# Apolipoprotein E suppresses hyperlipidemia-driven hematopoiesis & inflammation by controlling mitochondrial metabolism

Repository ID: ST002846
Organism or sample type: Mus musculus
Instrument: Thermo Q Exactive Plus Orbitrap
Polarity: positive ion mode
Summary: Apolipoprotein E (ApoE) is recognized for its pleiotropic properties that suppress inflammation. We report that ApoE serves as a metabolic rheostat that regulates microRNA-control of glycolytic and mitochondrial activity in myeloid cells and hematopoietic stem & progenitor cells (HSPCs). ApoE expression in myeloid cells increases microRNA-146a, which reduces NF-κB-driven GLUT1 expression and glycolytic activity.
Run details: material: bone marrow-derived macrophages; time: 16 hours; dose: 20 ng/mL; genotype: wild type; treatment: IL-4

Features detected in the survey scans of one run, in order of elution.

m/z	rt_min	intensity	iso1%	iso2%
199.108	3.54	1.6e5	-	-
367.188	3.54	1.6e5	-	-
187.126	3.54	1.5e5	-	-
315.215	3.54	1.4e5	-	-
100.076	3.54	1.4e5	-	-
348.238	3.54	1.4e5	-	-
265.116	3.54	1.4e5	-	-
69.045	3.54	1.2e5	-	-
96.064	3.54	1.2e5	-	-
99.080	3.54	1.0e5	-	-
334.222	3.54	9.9e4	-	-
228.160	3.57	6.8e5	-	-
307.248	3.57	6.4e5	-	-
436.196	3.57	4.3e5	-	-
281.090	3.57	3.6e5	-	-
346.259	3.57	3.3e5	-	-
233.138	3.57	2.9e5	-	-
567.277	3.57	2.2e5	-	-
457.126	3.57	2.1e5	-	-
353.172	3.57	1.7e5	-	-
335.219	3.57	1.6e5	-	-
344.279	3.57	1.6e5	-	-
289.105	3.57	1.4e5	-	-
268.176	3.57	1.3e5	-	-
312.155	3.57	1.2e5	-	-
65.019	3.57	1.1e5	-	-
359.146	3.57	8.1e4	-	-
860.614	3.60	1.1e6	45	-
816.587	3.60	9.8e5	68	-
862.630	3.60	8.5e5	49	-
88.287	3.60	7.2e5	-	-
882.598	3.60	5.4e5	-	-
884.614	3.60	4.9e5	-	-
419.170	3.60	4.3e5	-	-
332.243	3.60	3.6e5	-	-
351.193	3.60	2.4e5	-	-
846.634	3.60	2.3e5	-	-
878.565	3.60	2.2e5	-	-
284.170	3.63	1.3e6	-	-
822.597	3.63	1.2e6	52	-
